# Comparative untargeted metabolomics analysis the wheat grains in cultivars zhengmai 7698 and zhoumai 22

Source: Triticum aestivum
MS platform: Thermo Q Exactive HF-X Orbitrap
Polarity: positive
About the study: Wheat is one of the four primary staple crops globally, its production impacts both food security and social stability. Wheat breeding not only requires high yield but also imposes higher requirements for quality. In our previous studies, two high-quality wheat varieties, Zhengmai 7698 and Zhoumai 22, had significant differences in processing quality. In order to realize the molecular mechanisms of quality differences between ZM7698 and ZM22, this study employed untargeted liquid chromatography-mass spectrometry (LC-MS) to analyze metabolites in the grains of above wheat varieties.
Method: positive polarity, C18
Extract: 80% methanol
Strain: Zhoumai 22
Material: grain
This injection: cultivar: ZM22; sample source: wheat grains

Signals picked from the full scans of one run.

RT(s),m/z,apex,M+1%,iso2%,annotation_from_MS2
560,280.2632,5.1e9,21,2,C18H34NO+
560,263.2367,1.3e9,19,-,C18H31O+
560,245.2263,3.7e8,20,-,C18H29+
560,184.1697,6.0e7,13,-,
560,224.2010,3.9e7,21,-,
560,212.2010,3.0e7,-,-,
560,438.8647,3.9e7,67,-,
560,142.1226,3.3e7,-,-,
560,302.2450,1.1e10,21,2,
560,559.5193,6.2e8,42,9,C36H67N2O2+
560,496.3394,2.4e8,27,5,LPC 16:0; C24H50NO7P [M+H]+
560,518.3215,2.0e8,27,-,C24H50NNaO7P+
560,515.3189,7.6e7,31,5,
560,299.2370,5.6e7,10,-,
560,170.1540,4.6e7,13,-,
561,370.2329,5.1e7,23,-,
562,531.2692,9.1e7,28,5,
562,302.2825,3.8e7,23,-,
562,364.2156,1.9e8,22,-,
563,553.2511,5.5e7,-,-,
563,302.2188,5.2e7,18,-,
563,302.2015,4.1e7,-,-,
563,339.2502,3.3e7,18,-,
563,302.2127,3.0e7,19,-,
563,302.2611,8.1e7,9,-,
563,280.2778,3.7e7,-,-,
564,290.2452,9.3e7,18,-,
564,268.2634,9.0e7,20,-,
567,445.2534,6.3e7,25,-,
567,374.2578,5.1e7,52,-,
567,575.5031,4.3e7,47,-,C37H67O4+
568,377.2656,7.4e9,24,4,
568,782.5685,1.3e9,49,-,
568,337.2735,2.2e8,23,3,C21H37O3+
568,355.2841,2.1e8,23,2,
568,716.5220,8.9e7,45,10,PE 34:2; C39H74NO8P [M+H]+
568,439.2366,7.8e7,27,4,
568,760.5844,7.3e7,43,10,PC 34:1; C42H82NO8P [M+H]+
568,738.5040,5.7e7,41,-,C39H74NO8P [M+Na]+
568,372.3106,3.9e7,25,-,C21H42NO4+
568,323.1956,2.0e8,22,2,
569,317.1788,3.5e7,25,-,
570,301.2138,3.5e7,-,-,
571,116.9861,3.9e7,-,-,
573,963.6009,6.8e8,57,-,
573,544.3372,8.4e7,31,5,
573,966.6102,3.0e7,23,-,
573,522.3552,8.0e7,29,6,
573,541.3344,5.8e7,21,-,
575,586.3090,1.3e8,30,6,
575,1277.9017,7.5e7,72,62,
575,1013.6535,4.4e7,55,16,C48H100N2NaO14P2+
575,267.6470,3.7e7,28,-,
575,518.3211,2.2e9,28,5,
575,459.2479,1.7e8,20,3,
575,991.6718,9.5e7,46,17,C48H101N2O14P2+
575,580.2920,3.5e7,24,-,
575,515.3132,3.2e7,60,-,
576,496.3391,2.7e9,27,5,
576,395.2751,3.2e7,44,-,
577,257.2601,3.4e7,-,-,
577,533.5014,4.1e8,36,6,C32H66N2NaO2+
578,256.2633,1.1e10,18,2,
578,278.2453,5.1e9,19,2,
578,511.5196,5.7e8,33,6,C32H67N2O2+
578,340.2159,7.8e7,19,-,
580,372.2420,3.4e7,-,-,
580,617.5137,1.2e8,42,-,
580,599.5032,3.1e7,44,9,
582,965.6073,1.3e8,-,-,
584,348.2872,1.0e8,22,-,
584,116.9861,4.0e7,-,-,
585,226.9516,3.7e7,-,-,
585,469.3652,3.1e7,33,-,
587,415.2367,4.5e7,24,-,
587,421.2538,4.1e7,26,-,
587,353.2658,4.2e9,22,3,
587,313.2737,1.4e8,23,-,
587,544.3375,1.3e8,28,-,
587,331.2842,4.5e7,20,-,
588,634.5381,1.1e8,-,-,
588,466.3913,4.0e7,57,-,
588,522.3554,4.3e8,30,-,
588,114.0916,4.1e7,-,-,
589,635.5413,4.5e7,26,-,
590,149.1326,4.9e7,-,-,
590,163.1482,3.6e7,16,-,
590,282.2789,2.0e10,20,2,
590,265.2525,1.1e9,19,2,C18H33O+
590,247.2421,5.1e8,18,2,
590,226.2166,1.5e8,-,-,C14H28NO+
590,240.2323,1.0e8,-,-,
590,156.1384,6.5e7,-,-,
590,142.1227,5.4e7,10,-,
590,135.1169,5.2e7,-,-,
590,240.2686,3.8e7,-,-,
591,304.2608,1.4e10,21,2,
591,563.5505,3.9e9,40,8,C36H71N2O2+
591,212.2010,1.2e8,-,-,
591,198.1854,1.1e8,13,-,
